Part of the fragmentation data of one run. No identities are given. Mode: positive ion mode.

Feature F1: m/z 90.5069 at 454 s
mass:88.004; relInt:100
mass:88.504; relInt:35
mass:84.947; relInt:30
mass:87.525; relInt:25

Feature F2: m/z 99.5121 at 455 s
mass:97.009; relInt:100
mass:88.005; relInt:75
mass:98.007; relInt:19
mass:93.002; relInt:10
mass:76.932; relInt:9
mass:89.085; relInt:9
mass:88.989; relInt:5
mass:79.006; relInt:2

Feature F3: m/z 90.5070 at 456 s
mass:88.003; relInt:100
mass:79.998; relInt:51
mass:78.997; relInt:32
mass:87.978; relInt:17

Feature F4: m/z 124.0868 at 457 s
mass:124.085; relInt:100
mass:115.966; relInt:45
mass:85.028; relInt:12
mass:105.958; relInt:10
mass:98.957; relInt:10
mass:116.973; relInt:9
mass:118.967; relInt:8

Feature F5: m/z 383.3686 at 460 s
mass:383.370; relInt:100
mass:105.068; relInt:30
mass:175.149; relInt:27
mass:161.138; relInt:27
mass:109.105; relInt:24
mass:346.288; relInt:21
mass:381.139; relInt:21
mass:95.085; relInt:20
mass:131.003; relInt:19
mass:342.213; relInt:19
mass:359.985; relInt:18
mass:93.070; relInt:18
mass:123.044; relInt:17
mass:149.132; relInt:17
mass:153.055; relInt:17
mass:169.081; relInt:16
mass:285.301; relInt:16
mass:341.186; relInt:16

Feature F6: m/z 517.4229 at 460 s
mass:517.423; relInt:100
mass:83.084; relInt:10
mass:514.389; relInt:7
mass:125.101; relInt:7
mass:228.109; relInt:6
mass:209.084; relInt:6
mass:498.398; relInt:5
mass:89.060; relInt:5
mass:325.154; relInt:5
mass:290.090; relInt:5
mass:318.251; relInt:5
mass:107.091; relInt:5
mass:112.046; relInt:5
mass:186.125; relInt:5
mass:327.295; relInt:5
mass:204.911; relInt:5
mass:257.223; relInt:4
mass:314.745; relInt:4

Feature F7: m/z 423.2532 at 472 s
mass:377.221; relInt:100
mass:359.206; relInt:85
mass:143.001; relInt:53
mass:189.004; relInt:45
mass:173.011; relInt:40
mass:177.003; relInt:39
mass:121.100; relInt:37
mass:153.020; relInt:34
mass:361.205; relInt:33
mass:183.026; relInt:33
mass:343.203; relInt:32
mass:396.231; relInt:31
mass:93.069; relInt:31
mass:397.225; relInt:30
mass:171.993; relInt:28
mass:195.048; relInt:28
mass:170.992; relInt:25
mass:237.115; relInt:25

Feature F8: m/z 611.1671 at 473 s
mass:355.069; relInt:100
mass:609.361; relInt:98
mass:371.106; relInt:78
mass:225.041; relInt:77
mass:223.063; relInt:63
mass:356.076; relInt:56
mass:285.010; relInt:54
mass:167.058; relInt:36
mass:207.029; relInt:33
mass:209.012; relInt:33
mass:149.046; relInt:32
mass:268.991; relInt:30
mass:372.104; relInt:30
mass:138.059; relInt:29
mass:299.061; relInt:28
mass:609.507; relInt:27
mass:191.002; relInt:25
mass:264.266; relInt:24

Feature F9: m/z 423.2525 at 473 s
mass:377.218; relInt:100
mass:395.232; relInt:57
mass:191.023; relInt:30
mass:359.211; relInt:29
mass:136.128; relInt:28
mass:135.079; relInt:27
mass:169.052; relInt:27
mass:190.013; relInt:26
mass:173.008; relInt:25
mass:85.100; relInt:23
mass:179.006; relInt:23
mass:241.063; relInt:23
mass:157.015; relInt:22
mass:174.992; relInt:22
mass:244.996; relInt:22
mass:361.206; relInt:22
mass:155.010; relInt:21
mass:123.116; relInt:20

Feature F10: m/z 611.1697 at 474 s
mass:355.070; relInt:100
mass:267.000; relInt:54
mass:371.103; relInt:50
mass:609.362; relInt:50
mass:285.009; relInt:45
mass:356.072; relInt:39
mass:223.061; relInt:37
mass:225.044; relInt:33
mass:299.063; relInt:31
mass:372.102; relInt:27
mass:609.504; relInt:20
mass:283.033; relInt:19
mass:357.071; relInt:19
mass:207.032; relInt:18
mass:429.086; relInt:18
mass:224.064; relInt:16
mass:282.051; relInt:16
mass:167.058; relInt:16

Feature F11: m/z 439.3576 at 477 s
mass:439.355; relInt:100
mass:123.119; relInt:11
mass:109.103; relInt:10
mass:119.086; relInt:8
mass:214.181; relInt:7
mass:85.105; relInt:6
mass:140.920; relInt:5
mass:163.112; relInt:5
mass:253.183; relInt:5
mass:118.087; relInt:5
mass:235.183; relInt:5
mass:271.988; relInt:5
mass:321.260; relInt:5
mass:149.093; relInt:5
mass:331.350; relInt:5
mass:137.134; relInt:5
mass:115.053; relInt:4
mass:230.215; relInt:4

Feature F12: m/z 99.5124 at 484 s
mass:97.010; relInt:100
mass:88.005; relInt:67
mass:98.006; relInt:29
mass:89.003; relInt:11
mass:78.999; relInt:10
mass:97.058; relInt:8

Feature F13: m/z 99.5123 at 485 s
mass:97.009; relInt:100
mass:88.006; relInt:38
mass:98.005; relInt:13
mass:83.997; relInt:12
mass:79.045; relInt:9
mass:89.003; relInt:9
mass:96.977; relInt:8
mass:79.996; relInt:7
mass:94.001; relInt:5
mass:97.031; relInt:3

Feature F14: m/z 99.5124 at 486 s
mass:97.009; relInt:100
mass:88.003; relInt:46
mass:78.999; relInt:28
mass:89.002; relInt:21
mass:84.948; relInt:9
mass:97.997; relInt:7

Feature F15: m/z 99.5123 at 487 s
mass:97.009; relInt:100
mass:88.004; relInt:42
mass:98.005; relInt:13
mass:78.998; relInt:10
mass:84.001; relInt:6
mass:89.002; relInt:5
mass:94.002; relInt:4

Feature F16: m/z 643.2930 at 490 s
mass:643.299; relInt:100
mass:99.043; relInt:10
mass:179.184; relInt:9
mass:404.744; relInt:9
mass:119.054; relInt:8
mass:172.140; relInt:8
mass:337.113; relInt:8
mass:229.110; relInt:8
mass:300.156; relInt:8
mass:203.118; relInt:7
mass:596.595; relInt:7
mass:121.028; relInt:7
mass:163.146; relInt:7
mass:392.173; relInt:7
mass:620.318; relInt:7
mass:149.058; relInt:6
mass:293.171; relInt:6
mass:359.072; relInt:6

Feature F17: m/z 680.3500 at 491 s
mass:621.312; relInt:100
mass:223.050; relInt:53
mass:565.246; relInt:34
mass:622.317; relInt:33
mass:337.108; relInt:30
mass:509.185; relInt:22
mass:643.301; relInt:17
mass:365.140; relInt:16
mass:241.062; relInt:15
mass:147.117; relInt:12
mass:271.208; relInt:12
mass:148.121; relInt:11
mass:147.020; relInt:10
mass:433.164; relInt:9
mass:141.072; relInt:9
mass:197.132; relInt:9
mass:215.143; relInt:9
mass:335.176; relInt:9

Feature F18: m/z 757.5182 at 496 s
mass:757.519; relInt:100
mass:755.601; relInt:18
mass:117.090; relInt:10
mass:184.078; relInt:6
mass:244.168; relInt:6
mass:186.127; relInt:6
mass:387.228; relInt:4
mass:87.045; relInt:4
mass:619.400; relInt:4
mass:621.444; relInt:4
mass:737.516; relInt:4
mass:99.082; relInt:3
mass:372.104; relInt:3
mass:157.119; relInt:3
mass:273.711; relInt:3
mass:618.963; relInt:3
mass:409.758; relInt:3
mass:498.285; relInt:3

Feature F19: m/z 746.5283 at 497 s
mass:389.255; relInt:100
mass:186.125; relInt:97
mass:563.379; relInt:86
mass:505.335; relInt:80
mass:157.104; relInt:80
mass:99.080; relInt:78
mass:215.145; relInt:72
mass:117.091; relInt:71
mass:447.298; relInt:70
mass:737.505; relInt:63
mass:621.428; relInt:53
mass:679.462; relInt:52
mass:81.031; relInt:50
mass:233.172; relInt:45
mass:115.074; relInt:37
mass:95.050; relInt:32
mass:744.839; relInt:30
mass:507.337; relInt:29

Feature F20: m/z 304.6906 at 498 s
mass:139.988; relInt:100
mass:171.979; relInt:68
mass:116.974; relInt:39
mass:81.069; relInt:31
mass:287.186; relInt:30
mass:91.055; relInt:28
mass:285.192; relInt:27
mass:268.189; relInt:25
mass:271.168; relInt:24
mass:293.680; relInt:23
mass:215.092; relInt:20
mass:85.103; relInt:19
mass:123.116; relInt:19
mass:153.995; relInt:19
mass:294.681; relInt:19
mass:283.035; relInt:18
mass:128.063; relInt:18
mass:129.071; relInt:17

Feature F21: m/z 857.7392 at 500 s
mass:429.375; relInt:100
mass:430.379; relInt:34
mass:264.268; relInt:26
mass:163.146; relInt:8
mass:175.110; relInt:6
mass:175.151; relInt:6
mass:271.215; relInt:6
mass:121.100; relInt:5
mass:207.109; relInt:5
mass:87.043; relInt:5
mass:235.179; relInt:5
mass:119.086; relInt:5
mass:189.122; relInt:5
mass:145.103; relInt:5
mass:520.510; relInt:5
mass:81.070; relInt:5
mass:313.288; relInt:4
mass:206.117; relInt:4

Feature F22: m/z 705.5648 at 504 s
mass:705.562; relInt:100
mass:365.137; relInt:9
mass:184.072; relInt:8
mass:109.104; relInt:7
mass:299.057; relInt:6
mass:249.159; relInt:5
mass:326.972; relInt:5
mass:297.073; relInt:5
mass:101.057; relInt:4
mass:208.035; relInt:4
mass:296.240; relInt:4
mass:111.120; relInt:4
mass:281.046; relInt:4
mass:373.103; relInt:4
mass:589.399; relInt:4
mass:185.080; relInt:4
mass:194.154; relInt:4
mass:646.121; relInt:4

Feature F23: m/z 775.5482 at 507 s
mass:117.091; relInt:100
mass:505.334; relInt:61
mass:186.124; relInt:59
mass:447.294; relInt:59
mass:99.080; relInt:54
mass:81.032; relInt:50
mass:389.248; relInt:48
mass:157.103; relInt:48
mass:737.501; relInt:36
mass:175.135; relInt:36
mass:563.377; relInt:34
mass:621.428; relInt:30
mass:679.461; relInt:28
mass:371.246; relInt:24
mass:693.980; relInt:24
mass:331.211; relInt:24
mass:233.179; relInt:22
mass:255.156; relInt:20

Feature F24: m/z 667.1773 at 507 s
mass:359.030; relInt:100
mass:429.089; relInt:84
mass:355.260; relInt:80
mass:663.556; relInt:79
mass:664.558; relInt:77
mass:225.044; relInt:63
mass:430.092; relInt:49
mass:355.074; relInt:46
mass:149.043; relInt:42
mass:239.096; relInt:40
mass:108.086; relInt:37
mass:117.093; relInt:37
mass:360.027; relInt:34
mass:299.060; relInt:32
mass:281.049; relInt:27
mass:285.014; relInt:27
mass:167.056; relInt:26
mass:91.058; relInt:23

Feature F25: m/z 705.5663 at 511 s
mass:705.563; relInt:100
mass:365.136; relInt:8
mass:542.510; relInt:5
mass:284.254; relInt:4
mass:184.078; relInt:4
mass:165.094; relInt:4
mass:264.264; relInt:4
mass:701.521; relInt:4
mass:524.496; relInt:4
mass:177.100; relInt:3
mass:301.060; relInt:3
mass:488.459; relInt:3
mass:157.107; relInt:3
mass:285.239; relInt:3
mass:207.135; relInt:3
mass:209.034; relInt:3
mass:373.288; relInt:3
mass:703.488; relInt:3

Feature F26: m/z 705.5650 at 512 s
mass:705.563; relInt:100
mass:365.141; relInt:6
mass:542.518; relInt:6
mass:703.507; relInt:4
mass:308.262; relInt:4
mass:243.213; relInt:4
mass:187.018; relInt:3
mass:702.527; relInt:3
mass:386.319; relInt:3
mass:524.507; relInt:3
mass:299.066; relInt:3
mass:123.049; relInt:3
mass:451.080; relInt:3
mass:188.155; relInt:3
mass:191.142; relInt:3
mass:213.166; relInt:3
mass:366.143; relInt:3
mass:701.483; relInt:3

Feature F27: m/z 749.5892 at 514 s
mass:749.592; relInt:100
mass:149.136; relInt:9
mass:81.070; relInt:7
mass:283.265; relInt:6
mass:117.090; relInt:5
mass:307.263; relInt:5
mass:309.274; relInt:5
mass:155.108; relInt:5
mass:97.072; relInt:4
mass:160.071; relInt:4
mass:175.120; relInt:4
mass:707.998; relInt:4
mass:166.125; relInt:4
mass:97.100; relInt:4
mass:177.122; relInt:4
mass:228.895; relInt:4
mass:409.249; relInt:4
mass:133.099; relInt:4

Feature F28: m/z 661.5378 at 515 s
mass:661.539; relInt:100
mass:108.086; relInt:9
mass:117.096; relInt:9
mass:381.306; relInt:9
mass:81.031; relInt:8
mass:659.518; relInt:6
mass:343.173; relInt:6
mass:204.084; relInt:5
mass:233.170; relInt:5
mass:81.072; relInt:5
mass:237.121; relInt:5
mass:658.480; relInt:5
mass:309.277; relInt:5
mass:188.009; relInt:5
mass:264.267; relInt:5
mass:659.445; relInt:5
mass:393.320; relInt:5
mass:355.260; relInt:5

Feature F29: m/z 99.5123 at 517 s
mass:97.009; relInt:100
mass:78.999; relInt:66
mass:88.003; relInt:64
mass:98.008; relInt:13
mass:79.055; relInt:12
mass:93.001; relInt:11
mass:86.939; relInt:4

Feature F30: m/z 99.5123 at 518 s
mass:97.010; relInt:100
mass:88.004; relInt:70
mass:89.000; relInt:27
mass:76.934; relInt:14
mass:79.995; relInt:11
mass:83.069; relInt:9
mass:83.997; relInt:8
mass:84.945; relInt:8

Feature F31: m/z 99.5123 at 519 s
mass:97.011; relInt:100
mass:88.003; relInt:45
mass:98.002; relInt:19
mass:90.029; relInt:14
mass:83.996; relInt:13
mass:84.993; relInt:12
mass:88.033; relInt:11
mass:89.002; relInt:5

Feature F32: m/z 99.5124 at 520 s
mass:97.008; relInt:100
mass:88.005; relInt:81
mass:98.007; relInt:33
mass:78.999; relInt:21

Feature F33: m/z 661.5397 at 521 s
mass:661.541; relInt:100
mass:309.282; relInt:7
mass:117.091; relInt:6
mass:108.087; relInt:6
mass:659.489; relInt:5
mass:123.044; relInt:4
mass:157.131; relInt:3
mass:332.226; relInt:3
mass:215.140; relInt:3
mass:137.100; relInt:3
mass:307.262; relInt:3
mass:646.622; relInt:3
mass:306.887; relInt:3
mass:598.285; relInt:3
mass:294.998; relInt:3
mass:136.066; relInt:3
mass:267.083; relInt:3
mass:101.060; relInt:3

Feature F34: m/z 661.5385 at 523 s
mass:661.537; relInt:100
mass:309.283; relInt:5
mass:137.107; relInt:4
mass:658.637; relInt:4
mass:117.090; relInt:4
mass:108.083; relInt:3
mass:87.043; relInt:3
mass:133.085; relInt:3
mass:658.487; relInt:3
mass:84.044; relInt:2
mass:150.984; relInt:2
mass:282.170; relInt:2
mass:118.099; relInt:2
mass:101.066; relInt:2
mass:175.125; relInt:2
mass:659.450; relInt:2
mass:439.200; relInt:2
mass:646.490; relInt:2

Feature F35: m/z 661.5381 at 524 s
mass:661.540; relInt:100
mass:283.273; relInt:6
mass:309.283; relInt:6
mass:659.519; relInt:4
mass:117.090; relInt:3
mass:311.290; relInt:3
mass:659.484; relInt:3
mass:646.478; relInt:3
mass:569.027; relInt:2
mass:204.098; relInt:2
mass:319.261; relInt:2
mass:199.161; relInt:2
mass:373.163; relInt:2
mass:658.537; relInt:2
mass:572.972; relInt:2
mass:111.079; relInt:2
mass:137.057; relInt:2
mass:575.166; relInt:2

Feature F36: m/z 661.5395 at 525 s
mass:661.540; relInt:100
mass:659.524; relInt:5
mass:272.119; relInt:3
mass:117.091; relInt:3
mass:411.368; relInt:3
mass:658.475; relInt:3
mass:381.296; relInt:3
mass:115.076; relInt:2
mass:194.961; relInt:2
mass:108.084; relInt:2
mass:244.832; relInt:2
mass:640.487; relInt:2
mass:181.133; relInt:2
mass:335.267; relInt:2
mass:149.097; relInt:2
mass:199.153; relInt:2
mass:643.517; relInt:2
mass:491.386; relInt:2

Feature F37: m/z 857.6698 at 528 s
mass:857.670; relInt:100
mass:284.269; relInt:7
mass:283.265; relInt:5
mass:853.723; relInt:4
mass:309.277; relInt:3
mass:855.642; relInt:2
mass:545.342; relInt:2
mass:854.731; relInt:2
mass:617.572; relInt:2
mass:85.100; relInt:2
mass:264.265; relInt:2
mass:285.267; relInt:1
mass:457.351; relInt:1
mass:853.646; relInt:1
mass:385.377; relInt:1
mass:113.136; relInt:1
mass:854.609; relInt:1
mass:397.366; relInt:1

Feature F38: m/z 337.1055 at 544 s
mass:337.107; relInt:100
mass:282.145; relInt:7
mass:83.084; relInt:6
mass:198.191; relInt:5
mass:111.118; relInt:5
mass:81.033; relInt:5
mass:321.319; relInt:5
mass:95.086; relInt:5
mass:123.044; relInt:5
mass:124.083; relInt:5
mass:125.099; relInt:4
mass:237.111; relInt:4
mass:205.001; relInt:4
mass:235.141; relInt:4
mass:183.969; relInt:4
mass:249.247; relInt:4
mass:93.072; relInt:4
mass:123.115; relInt:4

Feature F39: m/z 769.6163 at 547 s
mass:769.618; relInt:100
mass:284.264; relInt:3
mass:283.265; relInt:3
mass:767.599; relInt:3
mass:309.280; relInt:2
mass:513.391; relInt:2
mass:197.012; relInt:2
mass:180.978; relInt:2
mass:310.286; relInt:1
mass:229.000; relInt:1
mass:121.064; relInt:1
mass:439.219; relInt:1
mass:496.300; relInt:1
mass:165.987; relInt:1
mass:365.207; relInt:1
mass:156.096; relInt:1
mass:766.677; relInt:1
mass:693.535; relInt:1

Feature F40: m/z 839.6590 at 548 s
mass:839.659; relInt:100
mass:283.264; relInt:11
mass:309.281; relInt:7
mass:835.714; relInt:3
mass:836.709; relInt:2
mass:284.266; relInt:2
mass:310.282; relInt:2
mass:311.293; relInt:2
mass:837.653; relInt:1
mass:629.419; relInt:1
mass:557.409; relInt:1
mass:285.259; relInt:1
mass:227.202; relInt:1
mass:227.123; relInt:1
mass:668.594; relInt:1
mass:837.722; relInt:1
mass:248.921; relInt:1
mass:255.133; relInt:1

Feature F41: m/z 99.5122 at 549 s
mass:97.010; relInt:100
mass:88.004; relInt:46
mass:78.998; relInt:24
mass:89.002; relInt:19
mass:98.004; relInt:16
mass:87.985; relInt:8

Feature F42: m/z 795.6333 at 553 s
mass:795.633; relInt:100
mass:283.265; relInt:20
mass:284.267; relInt:9
mass:309.279; relInt:7
mass:310.284; relInt:5
mass:117.093; relInt:3
mass:311.293; relInt:3
mass:99.080; relInt:3
mass:792.700; relInt:3
mass:227.201; relInt:2
mass:793.700; relInt:2
mass:157.125; relInt:1
mass:793.612; relInt:1
mass:177.116; relInt:1
mass:525.350; relInt:1
mass:791.688; relInt:1
mass:133.085; relInt:1
mass:81.032; relInt:1

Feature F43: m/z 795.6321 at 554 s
mass:795.634; relInt:100
mass:283.265; relInt:25
mass:284.266; relInt:7
mass:309.279; relInt:6
mass:792.684; relInt:3
mass:227.199; relInt:3
mass:310.282; relInt:3
mass:791.690; relInt:2
mass:793.611; relInt:2
mass:117.090; relInt:2
mass:101.094; relInt:2
mass:233.175; relInt:2
mass:438.789; relInt:2
mass:311.296; relInt:1
mass:223.097; relInt:1
mass:87.044; relInt:1
mass:273.188; relInt:1
mass:215.146; relInt:1

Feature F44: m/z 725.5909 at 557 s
mass:725.591; relInt:100
mass:663.462; relInt:4
mass:283.263; relInt:3
mass:327.078; relInt:3
mass:439.206; relInt:3
mass:495.264; relInt:2
mass:284.271; relInt:2
mass:309.278; relInt:2
mass:723.564; relInt:2
mass:607.404; relInt:2
mass:496.265; relInt:1
mass:722.633; relInt:1
mass:384.147; relInt:1
mass:180.102; relInt:1
mass:551.340; relInt:1
mass:664.443; relInt:1
mass:120.081; relInt:1
mass:251.048; relInt:1

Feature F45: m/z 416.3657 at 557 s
mass:151.076; relInt:100
mass:416.365; relInt:99
mass:191.108; relInt:17
mass:150.067; relInt:12
mass:152.082; relInt:12
mass:123.081; relInt:9
mass:177.094; relInt:5
mass:107.051; relInt:5
mass:164.084; relInt:4
mass:121.064; relInt:4
mass:122.071; relInt:3
mass:165.092; relInt:3
mass:206.125; relInt:2
mass:373.309; relInt:2
mass:137.059; relInt:2
mass:205.128; relInt:2
mass:163.114; relInt:2

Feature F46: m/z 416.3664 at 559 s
mass:416.366; relInt:100
mass:151.076; relInt:52
mass:123.080; relInt:10
mass:152.080; relInt:10
mass:150.070; relInt:9
mass:191.107; relInt:9
mass:122.072; relInt:5
mass:177.092; relInt:4
mass:81.068; relInt:3
mass:192.111; relInt:3
mass:135.083; relInt:3
mass:124.084; relInt:3
mass:149.094; relInt:2
mass:414.373; relInt:2
mass:321.290; relInt:2
mass:85.103; relInt:2
mass:95.088; relInt:2
mass:164.087; relInt:2

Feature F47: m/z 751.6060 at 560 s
mass:751.607; relInt:100
mass:283.266; relInt:27
mass:284.268; relInt:12
mass:108.086; relInt:8
mass:117.090; relInt:7
mass:227.205; relInt:6
mass:137.104; relInt:6
mass:175.132; relInt:4
mass:749.589; relInt:4
mass:99.079; relInt:4
mass:166.131; relInt:4
mass:215.147; relInt:3
mass:389.250; relInt:3
mass:309.279; relInt:3
mass:81.029; relInt:3
mass:115.076; relInt:3
mass:195.150; relInt:3
mass:273.187; relInt:3

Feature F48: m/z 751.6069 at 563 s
mass:751.605; relInt:100
mass:283.264; relInt:21
mass:284.267; relInt:8
mass:117.091; relInt:5
mass:310.284; relInt:5
mass:309.278; relInt:4
mass:749.596; relInt:4
mass:227.203; relInt:3
mass:115.074; relInt:2
mass:748.653; relInt:2
mass:311.294; relInt:2
mass:85.101; relInt:2
mass:166.128; relInt:2
mass:175.131; relInt:2
mass:99.120; relInt:1
mass:224.171; relInt:1
mass:101.099; relInt:1
mass:621.417; relInt:1

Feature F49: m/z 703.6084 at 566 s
mass:283.265; relInt:100
mass:284.267; relInt:19
mass:149.060; relInt:6
mass:119.084; relInt:5
mass:133.091; relInt:5
mass:646.557; relInt:5
mass:701.479; relInt:5
mass:309.281; relInt:4
mass:286.131; relInt:4
mass:111.116; relInt:3
mass:99.111; relInt:3
mass:141.965; relInt:3
mass:137.107; relInt:3
mass:108.083; relInt:3
mass:299.061; relInt:3
mass:106.074; relInt:3
mass:130.090; relInt:3
mass:282.141; relInt:3

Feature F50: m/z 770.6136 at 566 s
mass:262.254; relInt:100
mass:770.622; relInt:97
mass:309.283; relInt:78
mass:752.609; relInt:38
mass:590.551; relInt:35
mass:263.255; relInt:32
mass:573.551; relInt:24
mass:572.537; relInt:20
mass:250.253; relInt:14
mass:574.554; relInt:12
mass:411.355; relInt:11
mass:310.286; relInt:10
mass:264.266; relInt:10
mass:89.061; relInt:10
mass:246.236; relInt:10
mass:280.261; relInt:9
mass:136.078; relInt:9
mass:94.068; relInt:8

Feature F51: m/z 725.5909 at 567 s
mass:725.591; relInt:100
mass:309.282; relInt:22
mass:101.057; relInt:5
mass:341.209; relInt:5
mass:190.080; relInt:5
mass:264.277; relInt:5
mass:280.263; relInt:5
mass:708.640; relInt:4
mass:522.401; relInt:4
mass:121.101; relInt:3
mass:241.144; relInt:3
mass:411.366; relInt:3
mass:614.838; relInt:3
mass:672.617; relInt:3
mass:469.351; relInt:3
mass:549.510; relInt:3
mass:687.673; relInt:3
mass:427.279; relInt:3

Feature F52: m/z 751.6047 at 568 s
mass:751.607; relInt:100
mass:310.278; relInt:6
mass:283.268; relInt:6
mass:153.095; relInt:3
mass:121.093; relInt:3
mass:284.265; relInt:3
mass:430.299; relInt:2
mass:262.248; relInt:2
mass:354.324; relInt:2
mass:110.102; relInt:2
mass:309.307; relInt:2
mass:252.268; relInt:2
mass:309.209; relInt:2
mass:263.262; relInt:2
mass:690.759; relInt:2
mass:749.735; relInt:2
mass:286.276; relInt:2
mass:748.510; relInt:2

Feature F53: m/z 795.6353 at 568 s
mass:795.629; relInt:100
mass:283.263; relInt:10
mass:309.283; relInt:9
mass:792.598; relInt:9
mass:149.133; relInt:5
mass:513.371; relInt:5
mass:793.582; relInt:4
mass:300.255; relInt:3
mass:630.608; relInt:3
mass:85.099; relInt:3
mass:133.090; relInt:3
mass:178.123; relInt:3
mass:121.100; relInt:3
mass:135.119; relInt:3
mass:129.068; relInt:3
mass:284.268; relInt:3
mass:612.579; relInt:3
mass:85.063; relInt:3

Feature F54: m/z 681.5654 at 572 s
mass:681.564; relInt:100
mass:309.280; relInt:20
mass:283.263; relInt:6
mass:310.279; relInt:5
mass:365.136; relInt:4
mass:132.102; relInt:4
mass:86.096; relInt:3
mass:265.254; relInt:3
mass:284.268; relInt:3
mass:401.239; relInt:2
mass:95.085; relInt:2
mass:396.348; relInt:2
mass:285.271; relInt:1
mass:337.105; relInt:1
mass:123.118; relInt:1
mass:97.100; relInt:1
mass:109.099; relInt:1
mass:121.101; relInt:1

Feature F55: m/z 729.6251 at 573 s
mass:309.280; relInt:100
mass:726.594; relInt:34
mass:310.284; relInt:21
mass:725.587; relInt:19
mass:727.596; relInt:13
mass:311.287; relInt:4
mass:85.100; relInt:2
mass:133.087; relInt:2
mass:95.086; relInt:2
mass:83.085; relInt:2

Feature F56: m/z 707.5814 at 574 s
mass:707.581; relInt:100
mass:283.265; relInt:21
mass:284.270; relInt:7
mass:310.285; relInt:6
mass:117.092; relInt:4
mass:309.281; relInt:3
mass:705.569; relInt:3
mass:132.101; relInt:3
mass:311.296; relInt:2
mass:285.268; relInt:2
mass:86.096; relInt:2
mass:704.650; relInt:1
mass:175.136; relInt:1
mass:108.084; relInt:1
mass:227.205; relInt:1
mass:83.084; relInt:1
mass:99.081; relInt:1
mass:118.092; relInt:1

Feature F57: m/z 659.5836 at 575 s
mass:283.264; relInt:100
mass:264.270; relInt:19
mass:284.269; relInt:17
mass:628.595; relInt:4
mass:646.614; relInt:4
mass:309.282; relInt:4

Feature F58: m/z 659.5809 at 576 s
mass:283.264; relInt:100
mass:284.268; relInt:22
mass:264.269; relInt:18
mass:85.101; relInt:3
mass:628.600; relInt:3
mass:282.285; relInt:3
mass:109.102; relInt:3
mass:309.279; relInt:2
mass:252.268; relInt:2
mass:121.102; relInt:2
mass:89.059; relInt:2

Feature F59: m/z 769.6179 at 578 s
mass:769.616; relInt:100
mass:309.279; relInt:40
mass:284.263; relInt:6
mass:283.263; relInt:5
mass:117.092; relInt:5
mass:175.134; relInt:3
mass:310.283; relInt:3
mass:99.079; relInt:2
mass:109.102; relInt:2
mass:108.086; relInt:2
mass:115.078; relInt:2
mass:765.666; relInt:2
mass:85.100; relInt:2
mass:81.069; relInt:2
mass:87.045; relInt:2
mass:233.174; relInt:2
mass:285.264; relInt:2
mass:186.124; relInt:2

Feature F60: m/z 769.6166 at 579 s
mass:769.618; relInt:100
mass:309.280; relInt:37
mass:283.266; relInt:9
mass:175.132; relInt:5
mass:310.281; relInt:4
mass:99.079; relInt:4
mass:284.264; relInt:3
mass:213.004; relInt:2
mass:81.032; relInt:2
mass:108.085; relInt:2
mass:767.591; relInt:2
mass:117.091; relInt:2
mass:233.172; relInt:2
mass:183.209; relInt:2
mass:87.042; relInt:2
mass:85.101; relInt:2
mass:765.633; relInt:1
mass:115.074; relInt:1

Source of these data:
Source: Homo sapiens
Acquired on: maXis
Study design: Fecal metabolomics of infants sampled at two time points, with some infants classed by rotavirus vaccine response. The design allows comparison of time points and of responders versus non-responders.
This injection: extract: ethanol extraction; clinical group: rotavirus vaccine non-responder; material: stool; recent antibiotic use: <1 month
Title: CMI - UVA Fecal Metabolomics 10.11.2018
Keywords: CMI, GNPS, Fecal, Metabolomics
Accession: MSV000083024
